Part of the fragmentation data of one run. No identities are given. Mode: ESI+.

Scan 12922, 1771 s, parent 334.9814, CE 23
84.0618 14
88.0018 14
180.9188 16
202.0780 100
210.8892 13

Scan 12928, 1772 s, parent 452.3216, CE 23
57.0406 27
202.0778 100
276.2791 21
281.8024 25
417.4151 21

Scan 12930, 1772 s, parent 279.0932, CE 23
54.0360 4
92.9324 4
111.9877 5
123.0114 4
207.8879 5
252.8768 4
267.7038 4
279.0930 100

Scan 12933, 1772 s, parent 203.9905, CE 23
52.7468 18
56.6138 20
63.4732 20
101.2401 18
105.1880 16
146.3121 16
172.3342 17
203.9907 100

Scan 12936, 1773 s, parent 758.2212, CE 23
80.9479 9
92.1294 5
149.0451 16
167.0555 11
194.1626 5
221.0843 15
225.0428 11
239.0947 27
267.9460 5
281.0511 35
295.1036 14
299.0617 100
341.0184 12
355.0699 45
359.0282 37
415.0355 37
426.5016 6
429.0880 47
503.1067 49
635.2572 6

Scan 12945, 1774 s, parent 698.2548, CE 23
182.8121 69
228.9637 100
300.7136 68
334.3119 76
357.1459 71
366.1086 79
531.6562 64
615.4846 69
673.4424 68

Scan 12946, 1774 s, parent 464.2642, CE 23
174.0461 72
180.8957 68
228.9911 82
229.8825 100

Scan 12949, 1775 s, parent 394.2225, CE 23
58.0430 82
63.0575 81
88.9781 100
106.1204 72
118.9129 85
130.8257 73
282.7225 76
319.3741 71

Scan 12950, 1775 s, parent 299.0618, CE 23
72.9090 81
197.9977 81
299.0620 100

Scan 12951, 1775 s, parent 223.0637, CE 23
78.0700 19
106.8605 20
135.1404 22
223.0637 100

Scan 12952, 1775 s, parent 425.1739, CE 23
61.9561 24
65.0315 28
127.9134 23
301.8090 26
302.0504 26
425.1756 100

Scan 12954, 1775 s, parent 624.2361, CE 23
142.9261 41
157.0335 45
169.7916 43
202.0896 100
219.1882 42
220.7852 42
257.8224 44
434.0518 52

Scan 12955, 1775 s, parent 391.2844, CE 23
62.0394 74
85.9185 75
140.1387 84
148.8415 81
228.9679 100

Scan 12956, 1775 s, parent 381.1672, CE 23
59.5014 6
60.1371 7
64.1130 6
65.8606 6
66.5410 7
70.2600 6
73.9352 8
95.5100 6
181.5155 6
340.5179 6
381.1670 100

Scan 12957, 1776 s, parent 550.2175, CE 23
173.1422 98
228.9638 100
235.1604 81
237.1541 78
461.2131 93
487.4269 97

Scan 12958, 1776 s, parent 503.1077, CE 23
73.9669 28
124.1377 26
132.0807 25
202.0896 46
271.7570 26
281.0512 44
299.0618 100
359.0277 32
415.0371 80
441.2983 31
479.6779 27

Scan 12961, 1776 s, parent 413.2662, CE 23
79.9447 16
79.9626 15
136.0727 17
170.9127 16
187.9951 15
204.9504 15
320.6779 17
413.2665 100

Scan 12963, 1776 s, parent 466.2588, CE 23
138.8183 94
206.1377 96
351.7621 96
448.2201 100

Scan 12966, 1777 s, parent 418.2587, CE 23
55.0629 92
159.0506 100
219.2613 90
228.9615 85
236.9549 80
250.8374 81
294.3597 90
299.0144 92
357.2195 79
362.9002 77
379.1746 90

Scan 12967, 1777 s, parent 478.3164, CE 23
110.0323 100
124.0522 88
246.8452 76
407.0979 88

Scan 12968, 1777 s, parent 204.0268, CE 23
123.8745 11
147.9663 12
204.0269 100

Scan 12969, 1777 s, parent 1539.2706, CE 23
163.8945 82
167.5322 79
219.4072 79
235.2206 83
276.5830 74
559.3282 84
1153.7488 87
1312.0317 100
1384.2676 96

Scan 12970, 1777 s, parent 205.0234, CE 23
75.0770 9
79.0506 8
88.9783 18
116.8506 8
205.0231 100

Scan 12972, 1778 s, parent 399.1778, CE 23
51.8084 2
54.0732 2
54.4923 2
72.7330 2
100.5289 2
125.4221 2
136.4042 2
138.7496 2
164.2416 2
255.2932 2
399.1777 100

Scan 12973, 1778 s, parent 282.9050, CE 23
69.9127 86
101.9568 97
267.7148 100

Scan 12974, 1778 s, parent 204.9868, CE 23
65.0891 13
80.9942 12
88.9781 23
139.0515 12
176.8939 15
204.9866 100

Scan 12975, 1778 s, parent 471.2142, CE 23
228.9574 35
228.9723 46
235.8543 20
301.8950 16
363.8779 16
471.2132 100

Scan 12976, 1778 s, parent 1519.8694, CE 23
155.7848 90
158.2498 85
159.0707 100
186.5362 96
282.4080 86
296.6604 94
405.9727 85
430.1074 89
441.2618 89
459.8911 97
724.1703 90
914.4167 87

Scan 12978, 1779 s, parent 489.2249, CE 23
54.0099 6
73.9667 4
228.9679 6
397.9672 5
489.2253 100

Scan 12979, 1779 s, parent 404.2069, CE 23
60.0130 90
69.1257 100
76.4611 80
117.4983 85
118.0852 82
144.1443 75
193.7603 73
211.3036 82

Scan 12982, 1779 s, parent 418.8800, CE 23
183.1856 53
202.0896 100
203.9835 53
213.2081 51
293.9518 60
325.9402 66
345.0669 52

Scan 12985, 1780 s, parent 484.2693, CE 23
139.8998 38
145.0560 42
229.8422 46
393.8517 40
484.2756 100

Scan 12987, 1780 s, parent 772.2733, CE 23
86.1554 73
88.8630 74
135.4234 71
138.5360 100
161.5888 65
361.4645 79
369.1227 84
693.4770 71

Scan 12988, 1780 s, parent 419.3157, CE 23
64.0000 85
92.8751 100
108.0162 90
119.0829 87
204.8463 90

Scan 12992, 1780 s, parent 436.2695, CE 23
88.9785 29
165.9656 18
172.8571 19
199.9664 18
228.9660 100
264.0599 17
283.2860 21

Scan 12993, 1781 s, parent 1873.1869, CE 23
176.7632 83
201.4895 89
225.1640 75
232.5629 89
233.9280 84
313.6675 78
338.8557 78
545.3097 81
594.7001 100
1246.2543 91
1581.9857 98

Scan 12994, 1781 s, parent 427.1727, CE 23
114.9611 26
138.1287 21
184.8655 25
212.9488 20
218.9246 25
288.8307 24
427.1728 100

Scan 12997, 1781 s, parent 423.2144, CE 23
127.1101 6
166.8720 6
217.7499 6
306.8241 6
347.3134 5
350.0266 5
350.6602 6
423.2138 100

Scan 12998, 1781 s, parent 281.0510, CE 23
53.8866 33
63.3651 29
66.1068 31
87.2965 32
99.7492 31
114.0641 30
164.2241 39
165.7287 31
167.2894 41
222.5305 31
228.9716 46
281.0516 100

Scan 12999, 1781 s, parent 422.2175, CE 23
94.9633 92
98.8823 90
132.9633 100
188.1238 94
357.8404 87

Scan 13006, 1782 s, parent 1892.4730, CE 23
178.0998 99
197.7643 90
311.2481 79
313.9522 83
492.0901 96
527.6239 88
540.6893 99
643.9867 92
784.6453 100

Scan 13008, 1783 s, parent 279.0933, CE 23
89.0878 4
104.8693 5
183.8002 4
202.0895 8
235.8678 5
279.0931 100

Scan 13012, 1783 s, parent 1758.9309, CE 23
150.6029 70
161.4915 77
174.2155 73
252.1005 83
264.7830 82
267.4437 73
344.1686 77
348.2946 78
428.4906 100
535.3775 78
690.1144 78
702.9276 88
730.8970 71
763.2796 86
763.3753 77
923.7148 86

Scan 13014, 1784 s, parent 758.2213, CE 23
80.9482 6
88.9782 6
131.0975 5
149.0454 7
194.0879 5
221.0848 15
224.7579 6
225.0436 16
239.0948 10
281.0511 30
295.1042 7
299.0615 100
341.0180 14
355.0696 48
359.0283 40
369.1223 6
380.4680 5
382.8822 6
408.8770 5
415.0363 51
429.0887 67
429.1234 7
503.1068 59
758.2178 9

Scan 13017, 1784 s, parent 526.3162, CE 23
76.1029 87
140.1434 74
140.8433 78
203.7887 90
271.2413 90
377.4163 81
412.8801 97
419.0720 98
421.0984 100
462.9599 85

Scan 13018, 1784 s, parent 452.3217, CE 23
55.5416 79
68.7535 82
68.7992 100
82.2882 73
149.8279 88
233.7012 83
235.5538 100
258.2573 81
266.6044 87
389.6580 84

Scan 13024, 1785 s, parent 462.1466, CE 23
77.0132 16
79.9626 16
127.8673 16
202.0780 100
363.9439 16
365.7900 17

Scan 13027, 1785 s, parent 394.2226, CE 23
84.9260 18
101.1361 19
126.1677 19
129.1528 22
202.0779 100
228.9608 29

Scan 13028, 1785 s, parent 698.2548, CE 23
80.9478 18
132.0525 17
134.8522 18
202.0780 100
212.2323 16
228.9630 47
244.9352 19
245.9862 17
341.8540 18
369.1234 21
441.3617 18
584.2774 21
624.2045 19

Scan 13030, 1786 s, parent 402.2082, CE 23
52.1896 13
62.4510 14
67.2026 14
67.2816 13
202.0776 100
369.1445 14

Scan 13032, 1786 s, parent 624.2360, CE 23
75.9301 18
88.9782 20
93.9103 17
95.0516 19
114.0261 20
202.0780 100
279.2840 18
542.8104 20

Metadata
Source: Homo sapiens
Instrument: Thermo Orbitrap Exploris 240
Treatment: HCMV infection (TB40/E-GFP)
Material: cultured fibroblast cells
Strain: HFF-hTERT fibroblasts
Time: 72 hours post infection
This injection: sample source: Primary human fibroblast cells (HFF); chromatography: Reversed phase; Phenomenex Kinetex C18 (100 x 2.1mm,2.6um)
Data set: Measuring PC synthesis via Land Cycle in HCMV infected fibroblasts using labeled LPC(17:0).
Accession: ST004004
